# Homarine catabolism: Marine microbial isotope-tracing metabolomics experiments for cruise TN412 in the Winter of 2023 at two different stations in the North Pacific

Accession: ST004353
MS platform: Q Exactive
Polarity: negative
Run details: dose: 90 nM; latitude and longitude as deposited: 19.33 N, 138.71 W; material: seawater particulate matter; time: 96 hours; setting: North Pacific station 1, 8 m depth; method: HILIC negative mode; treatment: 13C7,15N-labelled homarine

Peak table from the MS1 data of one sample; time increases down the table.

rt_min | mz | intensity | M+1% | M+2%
0.17 | 293.176 | 5.0e4 | - | -
0.17 | 126.030 | 4.7e4 | - | -
0.19 | 119.060 | 2.1e5 | - | -
0.19 | 160.062 | 1.9e5 | - | -
0.19 | 122.071 | 1.2e5 | - | -
0.19 | 134.054 | 8.8e4 | - | -
0.19 | 147.056 | 8.6e4 | - | -
0.19 | 131.060 | 8.2e4 | - | -
0.19 | 229.084 | 7.5e4 | - | -
0.19 | 135.038 | 6.9e4 | - | -
0.21 | 173.083 | 3.7e5 | - | -
0.21 | 108.019 | 2.7e5 | - | -
0.21 | 134.071 | 2.7e5 | - | -
0.21 | 161.083 | 2.4e5 | - | -
0.21 | 107.037 | 1.6e5 | - | -
0.21 | 158.046 | 1.6e5 | - | -
0.21 | 156.056 | 1.6e5 | - | -
0.21 | 183.067 | 1.5e5 | - | -
0.21 | 109.051 | 1.2e5 | - | -
0.21 | 103.029 | 7.2e4 | - | -
0.21 | 179.093 | 6.4e4 | - | -
0.21 | 108.032 | 5.1e4 | - | -
0.21 | 182.047 | 4.8e4 | - | -
0.22 | 165.078 | 1.6e5 | - | -
0.24 | 96.056 | 4.3e5 | - | -
0.24 | 144.056 | 3.4e5 | - | -
0.24 | 162.078 | 2.5e5 | - | -
0.24 | 185.083 | 1.8e5 | - | -
0.24 | 155.036 | 1.2e5 | - | -
0.24 | 178.073 | 9.1e4 | - | -
0.24 | 110.071 | 8.9e4 | - | -
0.24 | 149.082 | 8.6e4 | - | -
0.24 | 119.048 | 6.9e4 | - | -
0.24 | 135.019 | 6.6e4 | - | -
0.24 | 185.046 | 6.5e4 | - | -
0.24 | 97.003 | 5.3e4 | - | -
0.24 | 170.047 | 5.2e4 | - | -
0.24 | 68.024 | 5.1e4 | - | -
0.24 | 124.059 | 5.1e4 | - | -
0.25 | 61.017 | 1.0e5 | - | -
0.25 | 196.063 | 8.4e4 | - | -
0.27 | 189.089 | 6.0e4 | - | -
0.27 | 177.041 | 4.8e4 | - | -
0.29 | 61.017 | 1.8e5 | - | -
0.29 | 169.051 | 1.2e5 | - | -
0.29 | 117.091 | 6.9e4 | - | -
0.29 | 108.044 | 5.4e4 | - | -
0.29 | 187.081 | 5.1e4 | - | -
0.29 | 64.005 | 4.6e4 | - | -
0.30 | 61.036 | 8.4e4 | - | -
0.30 | 132.039 | 6.2e4 | - | -
0.30 | 160.070 | 6.0e4 | - | -
0.30 | 175.098 | 4.5e4 | - | -
0.33 | 122.054 | 6.5e4 | - | -
0.35 | 252.100 | 5.9e4 | - | -
0.37 | 203.093 | 1.3e5 | - | -
0.37 | 176.082 | 9.5e4 | - | -
0.38 | 99.055 | 6.0e4 | - | -
0.38 | 182.047 | 5.6e4 | - | -
0.38 | 107.060 | 5.4e4 | - | -
0.38 | 61.037 | 4.9e4 | - | -
0.40 | 214.081 | 1.1e5 | - | -
0.40 | 172.070 | 5.3e4 | - | -
0.40 | 238.128 | 4.5e4 | - | -
0.41 | 117.020 | 9.9e4 | - | -
0.41 | 92.013 | 4.6e4 | - | -
0.43 | 84.044 | 1.9e5 | - | -
0.43 | 123.067 | 1.6e5 | - | -
0.43 | 87.019 | 5.7e4 | - | -
0.43 | 116.034 | 5.5e4 | - | -
0.43 | 215.094 | 5.5e4 | - | -
0.43 | 165.041 | 4.4e4 | - | -
0.45 | 188.939 | 5.5e4 | - | -
0.48 | 61.001 | 2.8e5 | - | -
0.54 | 116.959 | 6.6e4 | - | -
0.56 | 88.039 | 2.9e5 | - | -
0.56 | 122.967 | 7.5e4 | - | -
0.56 | 80.011 | 6.0e4 | - | -
0.56 | 139.062 | 4.9e4 | - | -
0.62 | 204.913 | 4.4e4 | - | -
0.63 | 66.017 | 5.8e4 | - | -
0.63 | 61.004 | 5.6e4 | - | -
0.68 | 213.074 | 1.2e5 | - | -
0.68 | 201.089 | 9.1e4 | - | -
0.68 | 215.105 | 5.3e4 | - | -
0.68 | 206.046 | 5.3e4 | - | -
0.68 | 175.098 | 5.3e4 | - | -
0.68 | 257.116 | 4.5e4 | - | -
0.70 | 84.044 | 1.7e5 | - | -
0.70 | 117.020 | 8.5e4 | - | -
0.70 | 141.066 | 4.6e4 | - | -
0.71 | 293.177 | 6.4e4 | - | -
0.78 | 61.017 | 1.0e5 | - | -
0.79 | 126.030 | 4.9e4 | - | -
0.82 | 76.987 | 2.7e5 | - | -
0.82 | 82.048 | 4.7e4 | - | -
0.84 | 186.078 | 4.5e5 | 15 | -
0.84 | 190.073 | 1.9e5 | - | -
0.84 | 184.062 | 1.7e5 | - | -
0.84 | 191.093 | 1.6e5 | - | -
0.84 | 201.078 | 1.3e5 | - | -
0.84 | 214.081 | 1.1e5 | - | -
0.84 | 115.029 | 1.1e5 | - | -
0.84 | 237.089 | 7.8e4 | - | -
0.84 | 178.073 | 6.5e4 | - | -
0.84 | 164.065 | 6.2e4 | - | -
0.84 | 170.072 | 6.1e4 | - | -
0.84 | 140.965 | 5.2e4 | - | -
0.84 | 176.046 | 4.9e4 | - | -
0.84 | 154.061 | 4.8e4 | - | -
0.84 | 232.084 | 4.6e4 | - | -
0.85 | 198.078 | 2.6e5 | 14 | -
0.85 | 200.094 | 1.7e5 | - | -
0.85 | 216.089 | 1.6e5 | - | -
0.85 | 165.078 | 1.6e5 | - | -
0.85 | 188.094 | 1.2e5 | - | -
0.85 | 176.082 | 1.1e5 | - | -
0.85 | 228.089 | 1.0e5 | - | -
0.85 | 239.105 | 9.9e4 | - | -
0.85 | 166.062 | 9.3e4 | - | -
0.85 | 227.105 | 8.7e4 | - | -
0.85 | 201.089 | 8.7e4 | - | -
0.85 | 189.089 | 6.0e4 | - | -
0.85 | 179.093 | 5.4e4 | - | -
0.85 | 149.054 | 5.3e4 | - | -
0.85 | 96.019 | 5.3e4 | - | -
0.85 | 257.116 | 5.1e4 | - | -
0.85 | 231.100 | 4.5e4 | - | -
0.87 | 67.029 | 3.1e5 | - | -
0.87 | 134.071 | 3.0e5 | - | -
0.87 | 108.019 | 2.7e5 | - | -
0.87 | 69.008 | 2.7e5 | - | -
0.87 | 174.078 | 1.6e5 | - | -
0.87 | 74.024 | 1.5e5 | - | -
0.87 | 84.019 | 1.3e5 | - | -
0.87 | 79.029 | 1.3e5 | - | -
0.87 | 135.030 | 1.3e5 | - | -
0.87 | 113.035 | 1.3e5 | - | -
0.87 | 98.035 | 1.3e5 | - | -
0.87 | 151.062 | 1.3e5 | - | -
0.87 | 110.043 | 1.3e5 | - | -
0.87 | 138.030 | 1.1e5 | - | -
0.87 | 93.045 | 9.2e4 | - | -
0.87 | 139.050 | 8.5e4 | - | -
0.87 | 94.004 | 7.7e4 | - | -
0.87 | 137.054 | 7.1e4 | - | -
0.87 | 172.070 | 6.4e4 | - | -
0.87 | 116.034 | 6.4e4 | - | -
0.87 | 80.024 | 6.0e4 | - | -
0.87 | 151.050 | 5.9e4 | - | -
0.87 | 119.048 | 5.7e4 | - | -
0.87 | 164.057 | 5.6e4 | - | -
0.87 | 97.003 | 5.5e4 | - | -
0.87 | 160.070 | 5.5e4 | - | -
0.87 | 115.014 | 5.4e4 | - | -
0.87 | 148.070 | 5.2e4 | - | -
0.87 | 227.069 | 5.0e4 | - | -
0.87 | 160.087 | 4.9e4 | - | -
0.87 | 170.047 | 4.7e4 | - | -
0.87 | 163.070 | 4.6e4 | - | -
0.87 | 141.066 | 4.6e4 | - | -
0.87 | 266.116 | 4.5e4 | - | -
0.88 | 73.016 | 5.6e4 | - | -
0.88 | 64.018 | 5.5e4 | - | -
0.90 | 103.029 | 5.8e4 | - | -
0.93 | 61.027 | 7.7e4 | - | -
0.96 | 114.935 | 5.1e4 | - | -
0.96 | 76.990 | 4.6e4 | - | -
0.98 | 93.028 | 6.1e4 | - | -
0.98 | 188.939 | 4.5e4 | - | -
0.99 | 61.003 | 1.1e5 | - | -
0.99 | 215.010 | 5.3e4 | - | -
0.99 | 223.074 | 5.2e4 | - | -
1.03 | 121.028 | 5.6e4 | - | -
1.04 | 61.017 | 2.3e5 | - | -
1.04 | 199.170 | 5.2e4 | - | -
1.04 | 204.913 | 4.5e4 | - | -
1.09 | 117.020 | 8.3e4 | - | -
1.09 | 176.057 | 7.4e4 | - | -
1.09 | 149.071 | 5.1e4 | - | -
1.09 | 135.038 | 4.7e4 | - | -
1.10 | 173.046 | 1.4e5 | - | -
1.10 | 251.105 | 5.5e4 | - | -
1.10 | 215.094 | 5.2e4 | - | -
1.10 | 64.005 | 5.0e4 | - | -
1.10 | 473.283 | 4.8e4 | - | -
1.12 | 133.040 | 1.8e5 | - | -
1.12 | 204.089 | 1.4e5 | - | -
1.12 | 156.056 | 1.4e5 | - | -
1.12 | 196.063 | 1.1e5 | - | -
1.12 | 109.051 | 1.0e5 | - | -
1.12 | 255.100 | 6.6e4 | - | -
1.12 | 152.082 | 6.0e4 | - | -
1.12 | 131.061 | 5.7e4 | - | -
1.12 | 187.081 | 5.4e4 | - | -
1.12 | 197.083 | 5.4e4 | - | -
1.12 | 172.051 | 5.3e4 | - | -
1.12 | 64.018 | 5.1e4 | - | -
1.12 | 162.030 | 4.7e4 | - | -
1.13 | 215.105 | 5.2e4 | - | -
